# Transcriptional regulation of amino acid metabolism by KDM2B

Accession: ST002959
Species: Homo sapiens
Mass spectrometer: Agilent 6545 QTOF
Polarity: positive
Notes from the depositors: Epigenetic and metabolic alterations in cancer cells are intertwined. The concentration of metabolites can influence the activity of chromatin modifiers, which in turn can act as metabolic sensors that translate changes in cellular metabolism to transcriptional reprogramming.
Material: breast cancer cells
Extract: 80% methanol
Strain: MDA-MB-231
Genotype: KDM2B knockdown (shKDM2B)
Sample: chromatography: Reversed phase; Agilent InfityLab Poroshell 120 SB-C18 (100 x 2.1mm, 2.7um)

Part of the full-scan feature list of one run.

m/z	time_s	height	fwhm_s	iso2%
375.2429	709	5.0e5	5	-
749.4767	709	2.0e5	6	12
419.3012	710	1.1e6	3	-
206.0105	710	5.5e5	19	-
374.2423	710	4.8e5	6	-
304.2111	710	3.0e5	7	-
288.2160	710	2.5e5	3	-
204.1589	710	1.8e5	9	-
201.1478	711	2.9e5	6	-
218.1744	711	2.5e5	6	-
177.1381	711	2.5e5	26	-
316.2473	711	2.1e5	16	-
185.1530	711	2.0e5	15	-
215.1635	711	1.8e5	7	-
179.0632	712	1.2e6	92	-
235.1687	712	3.2e5	58	-
246.1694	712	2.2e5	7	-
408.2579	712	1.7e5	9	-
589.7768	713	6.2e5	5	-
598.2900	713	2.1e5	3	-
616.7359	713	2.0e5	4	-
112.1121	713	1.9e5	80	-
260.1850	713	2.7e5	6	-
185.1644	713	1.9e5	10	-
219.1735	713	1.7e5	135	-
213.1953	715	4.9e5	8	-
331.2035	715	4.0e5	5	-
240.1224	715	2.9e5	5	-
522.2530	715	1.8e5	5	-
340.2220	715	1.7e5	4	-
295.1647	715	8.8e5	5	-
117.1022	715	5.0e5	31	-
253.1790	715	1.9e5	202	-
231.1484	716	2.6e5	4	-
187.1257	718	1.2e6	403	-
128.1068	718	4.0e5	237	-
136.0214	718	3.3e5	12	-
135.0802	718	8.1e5	6	-
107.0493	718	5.9e5	5	-
214.1795	719	1.0e6	5	-
259.2372	719	3.0e5	6	-
253.1061	720	9.5e5	5	-
239.1269	720	7.2e5	8	-
284.1852	720	4.3e5	6	-
419.3154	720	1.1e6	49	-
288.1951	720	2.3e5	15	-
837.5311	720	2.2e5	4	14
419.7702	720	1.6e5	5	-
482.2353	721	1.4e6	5	4
153.0907	721	2.0e5	6	-
197.1642	722	1.4e6	6	-
214.0889	723	4.2e5	22	-
276.1797	724	4.8e5	10	-
306.1902	724	4.1e5	5	-
304.2111	724	3.0e5	4	-
217.1215	724	2.1e5	6	-
278.1590	724	1.9e5	8	-
211.1325	724	1.6e5	20	-
223.0961	725	9.2e5	5	-
184.9853	725	7.7e5	387	-
420.3188	725	3.2e5	50	-
94.0654	725	2.3e5	235	-
203.1273	726	1.8e5	6	-
246.2418	727	1.1e6	5	-
157.1220	727	6.1e5	6	-
251.1383	727	4.3e5	5	-
139.1114	727	4.4e5	9	-
384.2944	727	2.6e5	12	-
236.2215	728	6.6e5	5	-
483.2189	728	2.4e5	5	-
208.1900	729	3.2e5	6	-
192.1379	729	9.7e5	5	-
261.2531	729	5.6e5	5	-
288.2161	729	4.5e5	5	-
257.1742	729	4.0e5	5	-
243.1587	729	3.5e5	5	-
716.4564	729	2.9e5	5	17
198.1849	729	2.0e5	9	-
260.1850	730	2.3e5	6	-
183.1486	731	4.2e5	6	-
185.1530	731	2.3e5	17	-
229.1431	731	1.6e5	8	-
270.2172	732	1.6e5	6	-
181.0492	733	1.4e6	4	-
150.0264	733	2.0e5	3	-
310.1638	733	1.8e5	4	-
125.9861	733	3.9e5	287	-
233.1164	734	3.6e5	5	-
296.1846	734	2.9e5	4	-
143.0853	734	2.6e5	3	-
203.1060	734	2.5e5	5	-
163.1326	735	3.3e5	34	-
252.1228	735	3.0e5	5	-
131.1540	735	2.8e5	67	-
533.3243	736	3.0e5	6	-
231.1584	736	2.9e5	6	-
234.1695	736	8.3e5	6	-
245.1742	736	7.5e5	5	-
326.1595	736	5.1e5	5	-
217.1428	736	3.3e5	5	-
354.1907	736	1.9e5	5	-
186.2211	737	2.3e5	5	-
151.1115	738	2.8e5	115	-
290.1953	738	2.4e5	20	-
169.1220	738	6.8e5	8	-
191.1536	738	4.1e5	88	-
420.1290	739	3.9e5	5	-
101.0963	739	3.5e5	67	-
304.2476	740	2.3e5	56	-
264.2523	740	1.7e5	5	-
202.2160	740	3.7e5	4	-
271.2376	740	1.8e5	5	-
257.2219	741	2.8e5	5	-
191.0233	742	1.6e5	48	-
240.1586	743	1.4e6	5	-
197.1642	743	1.4e6	6	-
520.2642	743	6.2e5	10	-
177.1381	743	2.4e5	47	-
213.1956	743	1.4e6	5	-
475.2071	743	1.2e6	10	6
492.2337	743	7.0e5	10	6
323.0566	743	5.0e5	5	-
260.2214	743	2.9e5	6	-
309.0773	743	2.0e5	5	-
302.1594	743	1.6e5	3	-
249.1478	744	4.1e5	6	-
229.1793	744	3.1e5	6	-
215.1638	744	2.2e5	11	-
262.2371	746	2.2e5	5	-
232.1900	747	1.3e6	6	-
214.1796	747	4.3e5	3	-
277.2483	747	2.6e5	5	-
259.2373	747	2.0e5	5	-
324.1909	747	6.3e5	5	-
352.2219	747	2.2e5	4	-
200.1639	747	1.7e5	8	-
228.1953	748	3.2e5	6	-
270.1689	749	1.0e6	5	-
183.1374	750	6.9e5	6	-
195.1010	750	6.7e5	6	-
211.1689	750	1.9e5	31	-
204.1589	750	1.8e5	6	-
307.0957	751	1.4e6	4	-
718.9045	751	1.7e5	5	-
368.2167	752	1.9e5	4	-
323.1595	752	5.9e5	4	-
340.1863	752	3.4e5	5	-
384.2474	754	1.7e5	5	-
253.1062	754	2.3e5	3	-
332.2236	755	4.2e5	4	-
283.1533	755	2.9e5	6	-
265.1027	756	4.4e5	6	-
249.1478	756	3.2e5	6	-
158.0123	757	9.6e5	351	-
364.2317	758	1.6e5	8	-
235.1320	759	1.0e6	21	-
252.1588	759	1.8e5	5	-
255.1580	760	1.3e6	5	-
300.2162	760	1.2e6	5	-
298.1645	760	1.1e6	5	-
326.1952	760	3.3e5	5	-
195.1376	761	1.9e5	15	-
270.2057	761	1.7e5	6	-
228.2313	761	1.8e5	3	-
201.1842	761	1.7e5	28	-
508.1922	762	2.4e5	8	-
430.2592	763	3.5e5	4	-
409.3848	763	1.6e5	98	-
381.2425	764	1.1e6	5	-
441.7974	764	3.9e5	4	-
169.0054	764	3.1e5	118	-
245.2216	764	3.0e5	3	-
793.5053	764	2.4e5	5	-
127.0732	764	2.2e5	7	-
479.3579	764	1.8e5	5	-
573.3738	764	1.6e5	5	-
412.2613	764	1.6e5	3	-
130.1589	767	5.6e5	173	-
211.1798	767	1.0e6	8	-
200.1638	767	3.9e5	7	-
240.1950	768	1.3e6	5	-
331.2579	768	1.0e6	5	-
339.1355	768	9.4e5	5	10
487.3734	768	8.0e5	3	-
317.2793	768	5.9e5	6	-
298.1090	768	5.9e5	4	-
287.2324	768	4.9e5	5	-
181.1582	768	4.6e5	6	-
209.1530	768	3.2e5	10	-
275.2322	768	2.6e5	6	-
328.1410	768	2.1e5	5	-
344.1150	768	1.8e5	4	-
541.2915	768	1.8e5	4	-
334.0852	768	1.6e5	4	-
138.1273	768	1.6e5	3	-
273.2051	769	1.1e6	4	-
180.1744	769	9.4e5	4	-
163.1477	769	4.8e5	3	-
117.1022	769	3.9e5	18	-
121.1010	769	2.1e5	9	-
124.1119	769	1.7e5	5	-
130.9626	770	3.3e5	109	-
283.2626	770	2.4e5	400	-
136.1117	771	3.2e5	57	-
113.0960	771	3.1e5	5	-
330.2628	771	1.8e5	19	-
205.1216	771	1.8e5	8	-
349.2111	772	9.7e5	5	4
225.1844	772	1.8e5	7	-
195.1139	774	3.8e5	7	-
302.2317	774	3.7e5	16	-
328.2112	774	1.8e5	5	-
163.1326	774	3.2e5	5	-
130.9874	774	3.1e5	3	-
235.1687	775	3.1e5	40	-
260.2216	775	2.1e5	7	-
215.1637	776	3.5e5	6	-
232.1900	776	3.5e5	19	-
153.0907	776	1.7e5	6	-
247.1639	776	1.7e5	5	-
197.1642	777	1.2e6	6	-
320.2059	777	2.5e5	6	-
255.1584	777	1.8e5	12	-
139.1115	777	1.6e5	20	-
472.4533	778	2.5e5	31	-
227.2112	778	2.2e5	8	-
305.2794	779	6.9e5	4	-
283.2006	779	4.9e5	4	-
243.1946	779	3.7e5	6	-
163.1114	779	3.5e5	3	-
203.1061	779	2.8e5	7	-
193.1583	779	1.9e5	8	-
318.2267	779	1.6e5	14	-
823.5132	779	7.0e5	4	11
270.2058	779	2.9e5	5	-
89.1158	779	2.2e5	5	-
167.1540	779	2.0e5	9	-
190.0381	779	1.8e5	218	-
225.1480	780	1.4e6	6	-
441.2723	780	3.0e5	5	-
366.2373	780	2.9e5	4	-
421.7760	780	1.7e5	3	-
352.1856	780	1.7e5	4	-
257.2215	781	2.9e5	6	-
438.2460	781	2.2e5	3	-
279.0926	781	1.2e6	4	-
469.2313	781	3.1e5	4	-
434.2741	782	2.8e5	5	-
679.4354	782	2.0e5	4	-
606.8941	783	3.6e5	3	-
287.8879	783	2.8e5	294	-
249.1842	783	4.5e5	5	-
361.2322	784	3.6e5	4	-
231.6057	784	2.6e5	4	-
134.9963	784	2.4e5	10	-
407.3011	785	1.4e6	5	-
1143.7905	785	1.1e6	3	28
435.3311	785	9.0e5	7	-
476.1834	785	7.4e5	5	-
437.3107	785	7.0e5	5	-
773.4931	785	3.8e5	3	-
826.5780	785	3.4e5	3	-
139.9629	785	2.8e5	371	-
171.9891	785	9.0e5	458	-
174.9877	785	5.9e5	104	-
291.1915	785	4.9e5	5	-
475.3645	785	4.3e5	5	-
117.0909	785	3.2e5	7	-
462.3433	785	3.2e5	5	-
223.6196	785	2.0e5	3	-
824.5985	785	1.9e5	4	-
414.2148	785	1.6e5	5	-
447.3328	786	2.6e5	5	-
310.1636	787	2.7e5	5	-
139.1227	787	2.0e5	7	-
225.1952	787	2.0e5	3	-
271.1900	788	3.7e5	4	-
257.1742	788	3.1e5	6	-
274.2008	788	2.1e5	6	-
213.1842	788	1.7e5	5	-
302.2316	789	3.9e5	6	-
197.1642	789	2.1e5	12	-
177.1269	790	3.1e5	3	-
442.3363	790	1.8e5	11	-
332.2033	790	1.8e5	4	-
264.2165	791	5.0e5	5	-
173.1533	791	2.2e5	6	-
236.1852	792	1.1e6	6	-
195.1376	792	4.0e5	6	-
230.1745	792	2.7e5	10	-
239.1636	792	1.6e5	21	-
464.3721	792	3.4e5	39	-
353.2219	792	3.2e5	8	-
167.1426	792	2.2e5	6	-
258.2058	792	2.1e5	15	-
318.1901	792	1.6e5	26	-
338.1954	793	1.6e5	5	-
231.1584	794	5.4e5	5	-
245.1740	794	4.5e5	3	-
335.0904	794	3.3e5	5	-
309.1802	794	2.1e5	4	-
317.1037	794	2.0e5	5	-
248.1852	794	1.1e6	5	-
259.1896	794	9.3e5	5	-
94.0654	794	2.2e5	48	-
217.1427	794	2.1e5	4	-
111.0805	794	2.0e5	139	-
343.1872	795	5.2e5	4	-
258.0999	795	3.9e5	24	-
234.1695	795	2.3e5	11	-
327.0076	796	9.6e5	8	91
372.0646	796	3.9e5	7	108
331.0010	796	3.0e5	8	-
411.2709	796	2.5e5	4	-
168.9796	796	2.2e5	6	-
287.2207	796	1.6e5	14	-
320.2059	797	2.1e5	15	-
289.2476	797	6.6e5	7	-
350.1010	797	5.1e5	5	-
442.2062	797	3.7e5	5	-
89.0794	797	2.5e5	25	-
165.1270	798	5.5e5	6	-
713.4507	798	3.9e5	6	-
475.9692	798	3.6e5	4	-
237.0788	798	3.4e5	26	-
262.2007	798	2.1e5	10	-
206.1897	798	1.9e5	6	-
224.0619	799	3.8e5	23	-
225.0597	799	2.9e5	23	-
213.1480	800	2.9e5	15	-
229.1429	800	2.2e5	6	-
355.1740	800	1.7e5	5	-
116.1433	801	4.7e5	5	-
169.0053	801	2.2e5	7	-
294.9414	801	2.2e5	9	-
233.1738	801	1.9e5	5	-
200.2001	801	1.6e5	6	-
853.5264	802	5.6e5	5	12
706.4402	802	5.6e5	6	-
139.1113	802	1.6e5	6	-
215.1821	803	1.8e5	23	-
378.2115	803	1.8e5	6	-
841.4816	804	8.0e5	5	43
188.1642	804	2.6e5	6	-
264.1046	804	1.8e5	19	-
153.1271	804	5.4e5	6	-
240.1949	805	2.5e5	6	-
242.2110	806	4.5e5	5	-
314.3040	806	5.4e5	6	-
235.1320	806	3.8e5	4	-
294.9195	808	2.2e5	8	-
286.2009	808	2.2e5	8	-
269.1742	808	2.0e5	6	-
219.1374	809	7.3e5	6	-
268.1533	809	3.7e5	5	-
925.5842	809	1.7e5	6	-
217.1215	810	1.4e6	8	-
264.1953	810	2.9e5	5	-
262.1796	810	2.5e5	8	-
251.1270	810	1.1e6	5	-
296.1846	810	3.4e5	5	-
532.2650	810	1.8e5	7	-
504.2333	811	5.2e5	6	-
487.2073	811	4.8e5	6	-
183.1374	812	9.2e5	6	-
463.2942	812	6.5e5	6	-
137.1321	812	4.0e5	40	-
172.9770	812	3.1e5	6	-
163.1326	812	2.9e5	38	-
425.2683	813	1.6e5	5	-
293.1740	813	3.4e5	6	-
338.2321	813	1.6e5	5	-
310.2002	813	1.6e5	10	-
255.1221	814	2.8e5	3	-
330.2630	814	2.5e5	8	-
328.2112	814	2.5e5	6	-
167.1540	814	1.7e5	6	-
302.2318	815	4.2e5	6	-
267.1948	815	3.8e5	8	-
285.2055	815	3.3e5	6	-
201.9790	815	1.6e5	263	-
785.4897	815	1.6e5	5	-
246.1694	815	2.9e5	19	-
294.2266	815	2.1e5	4	-
277.1792	815	1.8e5	7	-
426.2762	816	7.3e5	5	-
851.5437	816	2.1e5	4	-
150.0152	816	1.6e5	72	-
223.1688	817	1.7e5	65	-
235.1687	817	3.2e5	22	-
101.0963	817	2.5e5	20	-
167.1063	817	1.9e5	17	-
264.1046	817	1.8e5	26	-
139.1114	817	1.7e5	9	-
161.0957	817	1.6e5	47	-
172.9874	818	3.0e5	10	-
294.9414	818	2.4e5	8	-
193.1220	819	3.8e5	6	-
224.1639	819	1.9e5	5	-
207.1376	819	5.6e5	5	-
